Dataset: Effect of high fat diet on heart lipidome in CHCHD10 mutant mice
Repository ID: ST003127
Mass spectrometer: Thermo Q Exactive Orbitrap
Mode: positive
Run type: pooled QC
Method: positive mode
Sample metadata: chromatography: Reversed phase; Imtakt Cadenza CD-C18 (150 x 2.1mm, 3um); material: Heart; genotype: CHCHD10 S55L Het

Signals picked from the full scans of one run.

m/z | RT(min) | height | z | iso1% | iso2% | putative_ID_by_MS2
820.7367 | 23.95 | 7.4e8 | 1 | 58 | 17 | TG 48:2, C51H94O6 [M+NH4]+
794.7211 | 23.95 | 2.5e8 | 1 | 57 | 15 |
904.8291 | 23.95 | 2.2e7 | 1 | 61 | 24 |
890.8146 | 23.95 | 1.9e7 | 1 | 62 | 21 |
851.7076 | 23.95 | 1.2e7 | 1 | 63 | - |
549.4869 | 23.95 | 1.2e7 | 1 | 40 | - | C35H65O4+
864.7986 | 23.95 | 8.8e6 | 1 | 48 | 20 |
846.7521 | 23.97 | 9.6e8 | 1 | 60 | 19 | TG 50:3, C53H96O6 [M+NH4]+
768.7054 | 23.97 | 2.5e7 | 1 | 53 | 13 |
575.5022 | 23.97 | 1.1e7 | 1 | 41 | - | C37H67O4+
878.8131 | 23.97 | 9.9e6 | 1 | 63 | 26 |
930.8453 | 23.99 | 3.1e7 | 1 | 68 | 21 |
916.8302 | 23.99 | 2.2e7 | 1 | 68 | - |
872.7675 | 24.01 | 9.5e8 | 1 | 61 | - |
898.7828 | 24.01 | 9.0e8 | 1 | 60 | - | TG 54:5, C57H100O6 [M+NH4]+
956.8607 | 24.01 | 2.6e7 | 1 | 72 | - |
982.8765 | 24.01 | 2.4e7 | 1 | 64 | - |
942.8451 | 24.01 | 2.1e7 | 1 | 63 | - |
968.8619 | 24.01 | 1.8e7 | 1 | 57 | - |
903.7385 | 24.01 | 1.5e7 | 1 | 55 | - |
877.7232 | 24.01 | 1.2e7 | 1 | 67 | - |
948.7986 | 24.06 | 1.4e8 | 1 | 70 | - |
922.7830 | 24.08 | 2.5e8 | 1 | 67 | - |
974.8137 | 24.08 | 2.7e7 | 1 | 71 | - | C63H108NO6+
834.7525 | 24.12 | 3.5e7 | 1 | 55 | 21 | TG 49:2, C52H96O6 [M+NH4]+
808.7369 | 24.12 | 2.1e7 | 1 | 54 | 19 |
1000.8281 | 24.12 | 9.0e6 | - | - | - | C65H110NO6+
950.8133 | 24.15 | 1.6e8 | 1 | 64 | - | C61H108NO6+
860.7680 | 24.15 | 4.1e7 | 1 | 67 | 22 | TG 51:3, C54H98O6 [M+NH4]+
886.7834 | 24.15 | 3.1e7 | 1 | 66 | 22 | TG 53:4, C56H100O6 [M+NH4]+
924.7978 | 24.17 | 3.6e8 | 1 | 64 | - | TG 56:6, C59H102O6 [M+NH4]+
912.7987 | 24.19 | 1.0e7 | 1 | 70 | - | TG 55:5, C58H102O6 [M+NH4]+
1008.8917 | 24.19 | 9.2e6 | 1 | 72 | - | C65H118NO6+
976.8293 | 24.21 | 3.8e7 | 1 | 68 | - | C63H110NO6+
853.7237 | 24.23 | 1.2e7 | 1 | 63 | 20 |
829.7962 | 24.25 | 2.3e8 | 1 | 60 | 17 |
932.8606 | 24.25 | 4.4e7 | 1 | 60 | 25 |
918.8455 | 24.25 | 3.3e7 | 1 | 66 | - |
603.5332 | 24.25 | 1.1e7 | 1 | 39 | - |
848.7679 | 24.27 | 1.6e9 | 1 | 60 | 19 | TG 50:2, C53H98O6 [M+NH4]+
822.7523 | 24.27 | 7.3e8 | 1 | 58 | 18 | TG 48:1, C51H96O6 [M+NH4]+
575.5019 | 24.27 | 2.8e7 | 1 | 36 | - |
549.4864 | 24.27 | 2.2e7 | 1 | 50 | - |
828.7896 | 24.27 | 1.4e7 | - | - | - |
874.7833 | 24.29 | 2.1e9 | 1 | 61 | 20 |
900.7985 | 24.29 | 1.6e9 | 1 | 66 | 21 |
796.7367 | 24.29 | 5.1e7 | 1 | 60 | 16 | TG 46:0, C49H94O6 [M+NH4]+
958.8765 | 24.29 | 5.1e7 | 1 | 65 | 25 |
944.8611 | 24.29 | 3.7e7 | 1 | 67 | - |
984.8926 | 24.29 | 3.5e7 | 1 | 66 | 27 |
970.8769 | 24.29 | 2.6e7 | 1 | 67 | - |
906.8450 | 24.29 | 2.3e7 | 1 | 65 | 19 |
601.5176 | 24.29 | 2.0e7 | 1 | 43 | - | C39H69O4+
892.8297 | 24.29 | 1.6e7 | 1 | 61 | - |
905.7535 | 24.29 | 1.6e7 | 1 | 45 | 12 |
577.5182 | 24.29 | 1.6e7 | 1 | 52 | 19 |
879.7383 | 24.36 | 1.6e7 | 1 | 54 | - |
926.8138 | 24.45 | 2.4e8 | 1 | 67 | - | TG 56:5, C59H104O6 [M+NH4]+
952.8292 | 24.45 | 1.3e8 | 1 | 66 | - | TG 58:6, C61H106O6 [M+NH4]+
862.7837 | 24.47 | 7.2e7 | 1 | 62 | 22 |
888.7991 | 24.47 | 7.0e7 | 1 | 61 | 21 |
836.7681 | 24.47 | 4.3e7 | 1 | 61 | 18 | TG 49:1, C52H98O6 [M+NH4]+
914.8143 | 24.47 | 3.2e7 | 1 | 64 | - | C58H108NO6+
810.7527 | 24.47 | 1.1e7 | 1 | 61 | 15 |
978.8447 | 24.49 | 3.4e7 | 1 | 68 | 28 | C63H112NO6+
906.7882 | 24.51 | 1.2e7 | 1 | 59 | - |
786.5989 | 24.53 | 1.0e7 | 1 | 62 | - | C44H85NO8P+
788.6144 | 24.53 | 9.1e6 | 1 | 57 | - | C44H86NO8P [M+H]+
972.8924 | 24.55 | 4.1e7 | 1 | 67 | - |
907.7687 | 24.55 | 2.5e7 | 1 | 50 | - |
934.8201 | 24.55 | 1.3e7 | 1 | 77 | - |
986.9084 | 24.57 | 5.2e7 | 1 | 68 | 29 |
902.8143 | 24.59 | 2.0e9 | 1 | 64 | 21 | TG 54:3, C57H104O6 [M+NH4]+
946.8768 | 24.59 | 5.2e7 | 1 | 63 | 24 |
876.7993 | 24.61 | 2.6e9 | 1 | 61 | 19 | TG 52:2, C55H102O6 [M+NH4]+
928.8293 | 24.61 | 2.2e8 | 1 | 65 | - | TG 56:4, C59H106O6 [M+NH4]+
960.8922 | 24.61 | 6.4e7 | 1 | 71 | 28 |
603.5333 | 24.61 | 4.8e7 | 1 | 40 | 9 | C39H71O4+
881.7539 | 24.61 | 1.9e7 | 1 | 57 | - |
577.5178 | 24.63 | 5.9e7 | 1 | 41 | 10 | C37H69O4+
850.7838 | 24.65 | 1.5e9 | 1 | 61 | 19 |
934.8763 | 24.65 | 4.4e7 | 1 | 64 | 22 |
920.8609 | 24.65 | 3.8e7 | 1 | 61 | 21 |
908.8057 | 24.65 | 3.1e7 | 1 | 71 | - | C59H106NO5+
551.5022 | 24.65 | 1.8e7 | 1 | 42 | - | C35H67O4+
876.8697 | 24.65 | 9.1e6 | - | - | - |
824.7681 | 24.67 | 1.3e8 | 1 | 54 | 17 |
855.7384 | 24.67 | 1.1e7 | 1 | 53 | 20 |
882.7942 | 24.70 | 1.1e7 | 1 | 83 | - |
714.6164 | 24.72 | 2.3e7 | 1 | 56 | 13 | CE 22:6, C49H76O2 [M+NH4]+
954.8450 | 24.76 | 6.2e7 | 1 | 69 | - | TG 58:5, C61H108O6 [M+NH4]+
910.8195 | 24.76 | 2.8e7 | 1 | 62 | - |
980.8602 | 24.76 | 2.2e7 | 1 | 68 | - | C63H114NO6+
916.8298 | 24.78 | 4.3e7 | 1 | 68 | - | TG 55:3, C58H106O6 [M+NH4]+
884.8039 | 24.78 | 1.5e7 | 1 | 63 | - | C57H106NO5+
890.8145 | 24.81 | 5.6e7 | 1 | 70 | 24 | TG 53:2, C56H104O6 [M+NH4]+
858.7884 | 24.81 | 9.6e6 | 1 | 62 | - |
864.7992 | 24.83 | 3.4e7 | 1 | 65 | 19 | TG 51:1, C54H102O6 [M+NH4]+
886.8198 | 24.89 | 1.9e7 | 1 | 59 | - |
369.3507 | 24.91 | 7.2e7 | 1 | 27 | 4 | C27H45+
690.6167 | 24.91 | 6.9e7 | 1 | 52 | 14 | CE 20:4, C47H76O2 [M+NH4]+
860.8046 | 24.91 | 3.7e7 | 1 | 60 | 19 |
834.7887 | 24.91 | 1.8e7 | 1 | 69 | 17 | C53H100O5 [M+NH4]+
930.8453 | 24.93 | 3.4e8 | 1 | 67 | 23 |
935.7994 | 24.93 | 8.9e6 | - | - | - |
904.8301 | 24.96 | 8.9e8 | 1 | 63 | 21 | TG 54:2, C57H106O6 [M+NH4]+
956.8607 | 24.96 | 5.2e7 | 1 | 66 | - | C61H114NO6+
988.9233 | 24.96 | 2.5e7 | 1 | 76 | 26 |
974.9085 | 24.96 | 1.8e7 | 1 | 66 | 24 |
909.7836 | 24.96 | 1.8e7 | 1 | 44 | - |
1014.9386 | 24.96 | 9.8e6 | 1 | 79 | 26 |
878.8149 | 25.00 | 6.2e8 | 1 | 62 | 20 | TG 52:1, C55H104O6 [M+NH4]+
936.8365 | 25.00 | 1.4e7 | 1 | 66 | - |
605.5491 | 25.00 | 1.2e7 | 1 | 46 | 12 | C39H73O4+
962.9069 | 25.02 | 2.2e7 | 1 | 66 | 24 |
948.8917 | 25.02 | 1.4e7 | 1 | 68 | 26 |
852.7988 | 25.06 | 8.1e7 | 1 | 55 | 18 |
912.8344 | 25.08 | 2.0e7 | 1 | 63 | - |
883.7702 | 25.08 | 1.3e7 | 1 | 52 | 16 | C55H104O6 [M+Na]+
982.8755 | 25.08 | 1.2e7 | 1 | 76 | - |
938.8504 | 25.10 | 1.2e7 | 1 | 70 | - | C61H112NO5+
666.6167 | 25.12 | 1.9e7 | 1 | 45 | 13 | CE 18:2, C45H76O2 [M+NH4]+
788.6140 | 25.12 | 1.2e7 | 1 | 46 | - |
944.8607 | 25.12 | 1.2e7 | 1 | 73 | - | C60H114NO6+
786.5984 | 25.12 | 1.1e7 | 1 | 45 | - | C44H85NO8P+
918.8455 | 25.15 | 2.3e7 | 1 | 67 | - | C58H112NO6+
892.8302 | 25.17 | 1.5e7 | 1 | 65 | 24 | C56H110NO6+
862.8200 | 25.21 | 8.1e7 | 1 | 62 | 20 |
888.8354 | 25.21 | 2.7e7 | 1 | 65 | 22 |
589.5542 | 25.21 | 1.1e7 | 1 | 44 | 10 |
788.6142 | 25.21 | 9.3e6 | 1 | 51 | 16 |
563.5386 | 25.23 | 1.9e7 | 1 | 41 | 9 |
958.8766 | 25.26 | 5.9e7 | 1 | 67 | 25 | C61H116NO6+
836.8045 | 25.26 | 4.8e7 | 1 | 61 | 17 | C53H102O5 [M+NH4]+
984.8919 | 25.26 | 1.3e7 | 1 | 72 | - | C63H118NO6+
932.8611 | 25.28 | 1.2e8 | 1 | 67 | 24 | TG 56:2, C59H110O6 [M+NH4]+
906.8456 | 25.31 | 1.1e8 | 1 | 63 | 21 | TG 54:1, C57H108O6 [M+NH4]+
880.8298 | 25.35 | 2.0e7 | 1 | 62 | 22 | TG 52:0, C55H106O6 [M+NH4]+
369.3508 | 25.49 | 2.8e7 | 1 | 28 | 4 | C27H45+
788.6142 | 25.49 | 1.9e7 | 1 | 48 | 14 |
786.5989 | 25.49 | 1.4e7 | 1 | 49 | - | C44H85NO8P+
758.5679 | 25.49 | 1.0e7 | 1 | 48 | - | PC 34:2, C42H80NO8P [M+H]+
960.8926 | 25.56 | 2.6e7 | 1 | 66 | 24 | C61H118NO6+
864.8358 | 25.56 | 2.2e7 | 1 | 60 | 19 |
890.8514 | 25.56 | 1.6e7 | 1 | 62 | 21 |
986.9082 | 25.56 | 1.5e7 | 1 | 68 | 28 | C63H120NO6+
934.8770 | 25.61 | 1.5e7 | 1 | 68 | 24 |
1195.1223 | 25.75 | 2.6e7 | 1 | 88 | 40 |
876.7986 | 27.45 | 9.8e6 | 1 | 55 | 26 | TG 52:2, C55H102O6 [M+NH4]+
758.5674 | 27.53 | 5.4e7 | 1 | 46 | - | C42H81NO8P+
760.5821 | 27.53 | 3.2e7 | 1 | 43 | 13 |
784.5824 | 27.53 | 3.1e7 | 1 | 48 | - |
786.5980 | 27.53 | 3.0e7 | 1 | 44 | - | C44H85NO8P+
810.5979 | 27.53 | 2.8e7 | 1 | 54 | 19 | C46H85NO8P+
834.5981 | 27.53 | 2.2e7 | 1 | 53 | 23 |
788.6138 | 27.53 | 1.4e7 | - | - | - | C44H86NO8P [M+H]+
782.5674 | 27.59 | 1.0e7 | 1 | 49 | - |
